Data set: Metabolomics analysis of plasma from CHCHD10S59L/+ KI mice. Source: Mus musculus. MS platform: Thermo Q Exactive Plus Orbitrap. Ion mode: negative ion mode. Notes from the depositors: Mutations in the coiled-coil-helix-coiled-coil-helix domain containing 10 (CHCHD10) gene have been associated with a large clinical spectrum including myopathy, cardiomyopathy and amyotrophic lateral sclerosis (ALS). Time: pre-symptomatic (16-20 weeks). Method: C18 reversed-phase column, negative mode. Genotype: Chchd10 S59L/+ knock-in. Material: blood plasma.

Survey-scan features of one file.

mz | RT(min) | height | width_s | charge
616.883 | 0.79 | 1.9e5 | 2 | -
620.975 | 0.79 | 1.9e5 | 1 | -
335.009 | 0.79 | 1.8e5 | 2 | -
531.933 | 0.79 | 1.7e5 | 3 | -
327.970 | 0.80 | 1.1e6 | 3 | -
343.944 | 0.80 | 1.1e6 | 3 | -
417.012 | 0.80 | 1.0e6 | 2 | -
254.026 | 0.80 | 7.6e5 | 2 | -
395.957 | 0.80 | 6.6e5 | 2 | -
479.919 | 0.80 | 6.1e5 | 2 | -
405.975 | 0.80 | 5.5e5 | 2 | -
668.897 | 0.80 | 5.1e5 | 2 | -
495.893 | 0.80 | 4.8e5 | 2 | -
532.921 | 0.80 | 4.2e5 | 2 | -
292.059 | 0.80 | 3.7e5 | 2 | -
463.945 | 0.80 | 3.5e5 | 2 | -
557.924 | 0.80 | 3.1e5 | 2 | -
541.950 | 0.80 | 3.0e5 | 3 | -
615.894 | 0.80 | 3.0e5 | 2 | -
647.842 | 0.80 | 2.7e5 | 2 | -
457.989 | 0.80 | 2.3e5 | 2 | -
270.000 | 0.80 | 2.2e5 | 3 | -
193.990 | 0.80 | 1.8e5 | 3 | -
709.874 | 0.80 | 1.8e5 | 1 | -
505.910 | 0.80 | 1.7e5 | 1 | -
322.014 | 0.80 | 7.9e5 | 2 | -
473.962 | 0.80 | 4.7e5 | 2 | -
390.001 | 0.80 | 4.2e5 | 2 | -
313.114 | 0.80 | 3.9e5 | 2 | -
489.936 | 0.80 | 3.7e5 | 2 | 1
421.949 | 0.80 | 3.5e5 | 2 | -
286.103 | 0.80 | 3.5e5 | 2 | -
265.048 | 0.80 | 3.1e5 | 2 | -
625.911 | 0.80 | 2.4e5 | 2 | -
79.956 | 0.80 | 2.0e5 | 2 | -
381.101 | 0.80 | 1.9e5 | 2 | -
259.982 | 0.81 | 8.0e5 | 3 | -
207.968 | 0.81 | 7.5e5 | 3 | -
202.012 | 0.81 | 6.2e5 | 3 | -
337.988 | 0.81 | 5.8e5 | 2 | -
353.962 | 0.81 | 2.2e5 | 2 | -
360.047 | 0.81 | 2.0e5 | 2 | -
271.004 | 0.81 | 1.9e5 | 3 | -
378.051 | 0.81 | 2.8e5 | 2 | -
258.050 | 0.81 | 2.6e5 | 2 | -
168.027 | 0.81 | 2.3e5 | 3 | -
309.024 | 0.81 | 7.9e5 | 2 | -
310.064 | 0.81 | 4.6e5 | 2 | -
373.949 | 0.81 | 3.8e5 | 3 | -
58.005 | 0.81 | 3.1e5 | 2 | -
394.025 | 0.81 | 2.6e5 | 2 | -
236.015 | 0.81 | 2.4e5 | 3 | -
334.025 | 0.82 | 4.0e5 | 2 | -
417.987 | 0.82 | 3.2e5 | 2 | -
370.089 | 0.82 | 2.3e5 | 3 | -
441.936 | 0.82 | 2.2e5 | 2 | -
525.898 | 0.82 | 2.0e5 | 3 | -
78.958 | 0.82 | 1.2e6 | 1 | -
266.037 | 0.82 | 4.2e5 | 2 | -
349.999 | 0.82 | 4.0e5 | 2 | -
132.037 | 0.82 | 3.5e5 | 2 | -
474.863 | 0.82 | 2.8e5 | 2 | -
360.123 | 0.82 | 2.5e5 | 3 | -
293.037 | 0.82 | 2.5e5 | 2 | -
241.023 | 0.82 | 2.4e5 | 3 | -
433.960 | 0.82 | 2.2e5 | 2 | -
282.011 | 0.82 | 2.1e5 | 2 | -
326.038 | 0.82 | 2.0e5 | 2 | -
338.888 | 0.83 | 1.0e6 | 2 | -
214.023 | 0.83 | 6.4e5 | 2 | -
490.837 | 0.83 | 2.9e5 | 2 | -
341.109 | 0.83 | 2.5e5 | 2 | -
389.923 | 0.83 | 2.2e5 | 3 | -
221.067 | 0.83 | 2.2e5 | 1 | -
506.811 | 0.83 | 2.0e5 | 2 | -
99.007 | 0.83 | 9.1e5 | 3 | -
232.026 | 0.83 | 8.9e5 | 2 | -
322.914 | 0.83 | 8.0e5 | 2 | -
268.104 | 0.83 | 5.6e5 | 3 | -
354.862 | 0.83 | 5.2e5 | 3 | -
186.938 | 0.83 | 4.8e5 | 1 | -
406.876 | 0.83 | 4.7e5 | 2 | -
261.023 | 0.83 | 4.4e5 | 3 | -
97.028 | 0.83 | 3.6e5 | 3 | -
99.044 | 0.83 | 3.0e5 | 3 | -
357.975 | 0.83 | 2.6e5 | 3 | -
318.081 | 0.83 | 2.4e5 | 2 | -
316.906 | 0.83 | 2.4e5 | 2 | -
390.902 | 0.83 | 2.3e5 | 3 | -
111.008 | 0.83 | 2.0e5 | 3 | -
205.052 | 0.83 | 1.9e5 | 3 | -
131.045 | 0.84 | 1.2e6 | 5 | -
83.013 | 0.84 | 7.9e5 | 3 | -
307.085 | 0.84 | 5.3e5 | 2 | -
79.956 | 0.84 | 4.9e5 | 2 | -
286.875 | 0.84 | 4.2e5 | 3 | -
112.015 | 0.84 | 3.8e5 | 3 | -
422.850 | 0.84 | 3.6e5 | 3 | -
151.060 | 0.84 | 3.4e5 | 3 | -
318.009 | 0.84 | 2.9e5 | 2 | -
311.954 | 0.84 | 2.7e5 | 2 | -
333.983 | 0.84 | 2.6e5 | 1 | -
221.030 | 0.84 | 2.5e5 | 2 | -
107.034 | 0.84 | 2.0e5 | 2 | -
509.924 | 0.84 | 1.9e5 | 2 | -
248.919 | 0.84 | 7.5e5 | 2 | -
295.953 | 0.84 | 6.6e5 | 2 | -
305.961 | 0.84 | 6.5e5 | 3 | -
139.984 | 0.84 | 5.7e5 | 2 | -
182.056 | 0.84 | 5.4e5 | 2 | -
73.028 | 0.84 | 5.3e5 | 2 | -
331.014 | 0.84 | 4.9e5 | 1 | -
115.039 | 0.84 | 4.5e5 | 3 | -
309.032 | 0.84 | 3.9e5 | 2 | -
293.012 | 0.84 | 3.5e5 | 1 | -
333.009 | 0.84 | 3.1e5 | 3 | -
185.092 | 0.84 | 2.6e5 | 2 | -
375.103 | 0.84 | 2.6e5 | 2 | -
108.011 | 0.84 | 2.4e5 | 3 | -
316.983 | 0.84 | 2.2e5 | 2 | -
349.095 | 0.84 | 2.1e5 | 2 | -
81.033 | 0.84 | 2.0e5 | 2 | -
141.018 | 0.84 | 1.9e5 | 3 | -
145.838 | 0.84 | 1.8e5 | 2 | -
412.032 | 0.85 | 1.2e6 | 2 | 1
232.944 | 0.85 | 1.2e6 | 3 | -
237.974 | 0.85 | 1.1e6 | 3 | -
250.021 | 0.85 | 9.6e5 | 2 | -
267.084 | 0.85 | 9.2e5 | 2 | -
200.017 | 0.85 | 8.4e5 | 2 | -
289.987 | 0.85 | 6.6e5 | 3 | -
339.141 | 0.85 | 6.4e5 | 2 | -
311.110 | 0.85 | 6.0e5 | 2 | -
265.021 | 0.85 | 5.7e5 | 3 | -
169.985 | 0.85 | 5.6e5 | 2 | -
72.008 | 0.85 | 5.5e5 | 2 | -
311.927 | 0.85 | 5.3e5 | 2 | -
125.006 | 0.85 | 4.0e5 | 3 | -
214.048 | 0.85 | 3.9e5 | 2 | -
74.023 | 0.85 | 3.9e5 | 4 | -
322.872 | 0.85 | 3.8e5 | 2 | -
285.082 | 0.85 | 3.4e5 | 2 | -
416.143 | 0.85 | 3.4e5 | 2 | -
312.131 | 0.85 | 3.2e5 | 1 | -
341.959 | 0.85 | 3.2e5 | 2 | -
265.995 | 0.85 | 3.0e5 | 2 | -
350.013 | 0.85 | 3.0e5 | 2 | -
418.038 | 0.85 | 2.9e5 | 2 | -
301.009 | 0.85 | 2.9e5 | 3 | -
321.935 | 0.85 | 2.9e5 | 3 | -
327.928 | 0.85 | 2.3e5 | 2 | -
209.066 | 0.85 | 2.3e5 | 2 | -
125.003 | 0.85 | 2.2e5 | 3 | -
215.991 | 0.85 | 2.1e5 | 2 | -
175.072 | 0.85 | 1.9e5 | 2 | -
363.941 | 0.85 | 1.8e5 | 1 | -
402.064 | 0.85 | 1.7e5 | 2 | -
387.115 | 0.85 | 5.7e5 | 2 | -
360.958 | 0.85 | 4.9e5 | 2 | -
396.955 | 0.85 | 4.3e5 | 1 | -
129.018 | 0.85 | 4.3e5 | 4 | -
346.988 | 0.85 | 4.1e5 | 1 | -
357.933 | 0.85 | 3.9e5 | 2 | -
190.072 | 0.85 | 3.8e5 | 3 | -
102.055 | 0.85 | 3.5e5 | 2 | -
159.029 | 0.85 | 3.2e5 | 4 | -
292.970 | 0.85 | 3.2e5 | 1 | -
263.039 | 0.85 | 3.2e5 | 2 | -
368.878 | 0.85 | 3.1e5 | 2 | -
166.034 | 0.85 | 3.1e5 | 2 | -
340.125 | 0.85 | 3.0e5 | 2 | -
255.072 | 0.85 | 2.9e5 | 2 | -
253.948 | 0.85 | 2.5e5 | 2 | -
175.024 | 0.85 | 2.5e5 | 3 | -
379.915 | 0.85 | 2.5e5 | 2 | -
111.019 | 0.85 | 2.0e5 | 6 | -
114.030 | 0.85 | 1.1e6 | 2 | -
365.005 | 0.85 | 1.0e6 | 2 | -
250.093 | 0.85 | 9.1e5 | 3 | -
91.002 | 0.85 | 5.4e5 | 2 | -
180.033 | 0.85 | 4.7e5 | 2 | -
68.994 | 0.85 | 4.4e5 | 3 | -
114.018 | 0.85 | 3.8e5 | 2 | -
287.050 | 0.85 | 3.6e5 | 2 | -
323.979 | 0.85 | 3.1e5 | 2 | -
173.092 | 0.85 | 2.9e5 | 2 | -
61.987 | 0.85 | 2.1e5 | 2 | -
300.890 | 0.86 | 1.2e6 | 2 | -
315.094 | 0.86 | 1.1e6 | 1 | -
118.926 | 0.86 | 1.1e6 | 2 | -
424.032 | 0.86 | 9.4e5 | 1 | -
271.068 | 0.86 | 9.0e5 | 1 | -
329.945 | 0.86 | 7.4e5 | 1 | -
412.929 | 0.86 | 7.0e5 | 1 | -
147.029 | 0.86 | 6.5e5 | 3 | -
345.021 | 0.86 | 5.4e5 | 2 | -
317.979 | 0.86 | 4.8e5 | 1 | -
393.930 | 0.86 | 4.8e5 | 2 | -
306.898 | 0.86 | 4.7e5 | 1 | -
409.904 | 0.86 | 4.7e5 | 2 | -
